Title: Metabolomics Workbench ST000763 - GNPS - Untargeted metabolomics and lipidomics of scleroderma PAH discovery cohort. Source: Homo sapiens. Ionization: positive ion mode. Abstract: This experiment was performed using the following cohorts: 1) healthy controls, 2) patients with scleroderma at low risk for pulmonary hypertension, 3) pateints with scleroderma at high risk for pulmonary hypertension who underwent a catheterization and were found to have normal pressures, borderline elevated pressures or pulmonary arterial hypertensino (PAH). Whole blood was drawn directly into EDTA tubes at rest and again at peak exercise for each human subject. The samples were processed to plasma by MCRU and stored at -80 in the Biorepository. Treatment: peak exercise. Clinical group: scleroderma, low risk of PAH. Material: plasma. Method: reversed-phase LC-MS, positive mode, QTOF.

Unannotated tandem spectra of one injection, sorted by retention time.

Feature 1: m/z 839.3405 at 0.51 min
- dominant: 453.167
- major: 425.136
- minor: 839.338

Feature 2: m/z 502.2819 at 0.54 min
- dominant: 88.113 / 415.212
- major: 119.086
- minor: 88.077 / 135.081 / 281.138
- trace: 70.067 / 295.120 / 397.198 / 500.685

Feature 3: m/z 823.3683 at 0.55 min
- dominant: 437.194
- major: 409.162 / 823.366
- trace: 453.167

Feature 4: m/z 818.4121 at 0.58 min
- dominant: 415.212
- major: 387.180 / 432.238 / 818.410
- minor: 119.086 / 281.138 / 404.206
- trace: 135.081 / 267.122 / 295.117

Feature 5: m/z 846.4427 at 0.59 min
- dominant: 415.211
- major: 432.238
- minor: 119.086 / 135.081 / 281.139 / 846.442
- trace: 295.118 / 397.201 / 413.892

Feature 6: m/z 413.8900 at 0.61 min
- dominant: 88.114 / 100.111
- major: 100.120

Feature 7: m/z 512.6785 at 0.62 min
- dominant: 327.200
- major: 415.206 / 453.159
- minor: 97.078 / 98.099 / 124.994 / 133.085 / 184.075 / 283.177 / 459.353

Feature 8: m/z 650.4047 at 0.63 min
- dominant: 219.174 / 650.406
- minor: 119.088 / 236.138 / 236.168 / 415.210 / 437.195 / 453.172 / 454.172
- trace: 235.177

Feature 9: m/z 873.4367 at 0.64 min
- dominant: 456.171 / 457.171 / 458.178 / 459.178 / 459.248
- major: 415.213 / 416.217 / 453.173 / 455.167 / 873.435

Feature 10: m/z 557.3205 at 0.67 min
- dominant: 143.154
- major: 143.117
- minor: 437.196 / 497.200
- trace: 84.082 / 101.109 / 119.085 / 229.056 / 363.135 / 504.106

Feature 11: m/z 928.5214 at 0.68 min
- dominant: 514.316
- major: 513.177 / 514.183
- minor: 415.211 / 868.364
- trace: 100.113 / 453.161 / 454.165 / 928.516

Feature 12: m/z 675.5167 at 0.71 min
- dominant: 437.195 / 675.509
- minor: 261.121 / 415.216 / 438.192 / 453.166 / 459.279 / 460.286 / 615.302
- trace: 615.129

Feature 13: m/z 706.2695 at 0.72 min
- dominant: 275.038 / 706.269
- minor: 119.086 / 158.976 / 292.066 / 415.210
- trace: 129.068 / 281.136 / 453.179 / 704.010

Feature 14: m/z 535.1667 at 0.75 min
- dominant: 453.167
- major: 535.165
- minor: 437.193 / 475.150
- trace: 414.949 / 451.730

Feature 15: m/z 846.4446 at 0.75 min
- dominant: 415.211
- major: 432.238
- minor: 119.086 / 281.139 / 846.442
- trace: 135.081 / 295.118 / 397.201

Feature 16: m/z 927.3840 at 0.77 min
- dominant: 513.179 / 867.361 / 927.381
- major: 453.159
- trace: 379.103 / 437.196

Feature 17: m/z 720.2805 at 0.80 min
- dominant: 275.039 / 306.082 / 720.286
- minor: 158.977
- trace: 129.068 / 274.162 / 306.237 / 415.212 / 437.197 / 660.148

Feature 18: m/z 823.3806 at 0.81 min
- dominant: 437.194
- major: 409.172 / 823.378
- minor: 453.170 / 455.169
- trace: 407.178 / 408.188 / 438.197 / 439.201 / 454.172

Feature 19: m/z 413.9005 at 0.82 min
- dominant: 119.087 / 397.201
- major: 263.125
- minor: 133.063 / 135.080 / 199.112
- trace: 91.057 / 129.057 / 207.103 / 247.131

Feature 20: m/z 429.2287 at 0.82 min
- dominant: 429.226
- major: 119.086 / 133.100 / 313.120 / 369.181
- minor: 411.323
- trace: 83.055 / 149.098 / 257.062 / 309.168

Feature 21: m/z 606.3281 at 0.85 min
- dominant: 606.331
- major: 451.165
- minor: 395.102 / 550.269
- trace: 100.112 / 192.138 / 331.132 / 377.092 / 387.194 / 433.151

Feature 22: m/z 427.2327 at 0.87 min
- dominant: 427.235
- major: 59.063
- minor: 391.320
- trace: 100.112 / 119.087 / 133.084 / 284.183 / 363.332 / 409.340 / 410.312

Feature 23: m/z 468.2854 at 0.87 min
- dominant: 468.286
- major: 100.113 / 184.073
- minor: 451.166 / 451.347
- trace: 239.146 / 283.178 / 331.125 / 427.147 / 450.305

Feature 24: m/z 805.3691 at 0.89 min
- dominant: 437.192
- major: 391.190
- minor: 391.148 / 407.182 / 421.211 / 805.362
- trace: 646.189 / 745.088 / 745.217 / 745.285

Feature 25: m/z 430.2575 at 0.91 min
- dominant: 133.065 / 251.128 / 430.258
- major: 413.196
- minor: 88.113 / 279.122 / 385.200
- trace: 88.078 / 119.087 / 263.128

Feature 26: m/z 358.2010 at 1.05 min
- dominant: 341.093 / 358.200
- major: 256.965 / 313.144
- minor: 91.057 / 149.023 / 205.083 / 215.026 / 323.262 / 341.174

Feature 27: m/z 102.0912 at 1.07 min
- dominant: 60.047 / 102.093
- minor: 58.068 / 60.084 / 74.097
- trace: 61.071 / 72.085

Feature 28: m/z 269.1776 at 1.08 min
- dominant: 98.984 / 100.988 / 269.178
- major: 213.116
- minor: 99.990 / 155.046 / 156.051 / 157.051 / 211.115 / 212.109

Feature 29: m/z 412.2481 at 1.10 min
- dominant: 100.113 / 412.251
- minor: 83.084 / 245.120 / 359.295 / 377.306 / 395.188
- trace: 88.113 / 133.064 / 325.281

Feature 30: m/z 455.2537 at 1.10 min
- dominant: 455.256
- major: 59.063
- trace: 59.083 / 119.082 / 395.154 / 419.337 / 420.285 / 437.356
